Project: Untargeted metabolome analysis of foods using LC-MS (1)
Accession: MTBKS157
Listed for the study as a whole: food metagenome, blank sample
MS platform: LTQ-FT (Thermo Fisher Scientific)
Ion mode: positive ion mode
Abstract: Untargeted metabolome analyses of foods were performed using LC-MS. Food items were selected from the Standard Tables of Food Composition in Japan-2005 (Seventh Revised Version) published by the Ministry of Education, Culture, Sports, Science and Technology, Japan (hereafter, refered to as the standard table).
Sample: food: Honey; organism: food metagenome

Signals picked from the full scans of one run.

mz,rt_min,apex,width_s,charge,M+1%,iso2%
581.186,45.47,9.7e4,14,1,26,5
345.154,45.62,4.3e5,22,1,13,1
689.301,45.62,9.3e4,16,1,28,4
382.207,45.68,1.4e5,29,1,15,2
365.180,45.68,9.7e4,16,1,17,-
225.148,45.86,9.0e4,14,1,11,-
225.148,45.96,1.0e5,25,1,15,-
611.196,46.01,2.8e5,15,1,27,4
609.181,46.19,2.3e5,14,1,30,-
365.180,46.34,1.1e5,15,1,15,-
347.170,46.98,1.2e5,20,1,16,2
311.149,48.69,1.1e5,15,1,16,-
364.196,48.72,8.7e4,18,1,15,-
430.185,49.33,1.0e5,22,1,25,-
632.259,49.39,8.6e4,17,1,31,6
241.143,50.00,2.7e5,17,1,9,1
481.279,50.00,8.3e4,15,1,27,5
632.259,50.19,2.0e5,19,1,31,6
728.420,50.40,1.4e5,15,1,39,10
371.196,51.09,1.5e5,15,1,21,3
830.488,52.24,1.1e5,13,1,43,10
639.268,54.06,1.4e5,16,1,29,6
201.112,54.09,1.4e5,18,1,11,-
265.143,55.23,3.9e5,19,1,13,1
830.489,55.69,8.4e4,15,1,47,13
584.275,56.10,2.0e5,17,1,34,6
546.305,56.67,6.1e5,20,1,28,4
551.261,56.67,2.9e5,31,1,30,-
282.170,56.67,1.3e5,22,1,16,-
247.133,56.67,1.0e5,9,1,15,-
265.143,56.70,1.2e6,20,1,11,1
529.279,56.70,1.2e6,16,1,28,4
583.199,56.73,9.2e4,20,1,35,20
247.133,56.76,9.0e4,11,-,-,-
584.275,57.76,1.2e5,19,1,40,7
265.143,57.92,1.1e5,21,1,15,-
521.347,60.46,1.1e5,19,1,28,6
790.376,72.17,1.2e6,16,1,37,7
404.206,72.17,5.2e5,26,1,19,2
387.180,72.17,3.3e5,20,1,18,2
418.222,72.17,1.2e5,33,1,23,-
795.335,72.17,1.2e5,16,1,48,10
811.308,72.20,1.7e5,20,1,42,10
254.088,72.87,1.9e5,13,-,-,-
650.176,73.11,1.3e5,19,2,84,-
505.164,73.14,1.4e6,21,1,33,5
253.082,73.14,1.7e5,26,1,13,30
253.085,73.20,5.8e6,25,1,11,1
1206.251,77.30,1.6e5,69,-,-,-
1206.050,77.30,1.3e5,71,-,-,-
1206.652,77.41,9.3e4,67,1,6,-
1206.451,77.45,1.3e5,71,1,7,-
1205.850,77.45,9.4e4,62,1,61,-
1174.042,77.82,1.1e5,123,-,-,-
1173.641,77.85,1.0e5,118,-,-,-
1173.842,78.05,1.3e5,114,1,9,-
1467.050,78.44,1.7e5,112,-,-,-
1466.800,78.52,1.6e5,92,1,42,-
1466.549,78.56,9.9e4,106,1,116,-
1467.301,78.60,1.4e5,115,-,-,-
403.232,96.87,1.7e5,21,1,16,2
520.269,97.71,1.7e5,22,1,27,4
506.254,97.71,9.7e4,20,1,27,4
280.263,101.22,1.6e5,16,1,13,1
610.185,102.82,9.6e4,61,-,-,-
282.279,104.94,4.1e5,8,1,14,-
594.564,104.94,1.0e5,10,1,34,-
542.141,105.08,8.2e4,5,2,42,-
535.838,105.10,9.3e4,7,-,-,-
414.045,105.13,2.3e6,8,1,7,1
647.020,105.13,7.5e5,8,1,13,-
576.099,105.13,4.9e5,8,1,15,4
650.029,105.13,1.3e5,10,-,-,-
746.946,105.13,1.1e5,10,1,22,-
809.075,105.13,9.6e4,5,-,-,-
964.822,105.13,9.3e4,16,-,-,-
843.093,105.13,9.0e4,16,-,-,-
440.502,105.13,8.8e4,5,-,-,-
556.998,105.13,8.5e4,5,1,16,32
962.239,105.13,8.5e4,16,-,-,-
690.520,105.13,8.4e4,7,-,-,-
879.996,105.13,8.3e4,5,-,-,-
396.035,105.13,8.2e4,12,-,-,-
613.799,105.13,8.2e4,7,-,-,-
562.070,105.13,8.1e4,16,-,-,-
324.014,105.16,1.6e5,18,-,-,-
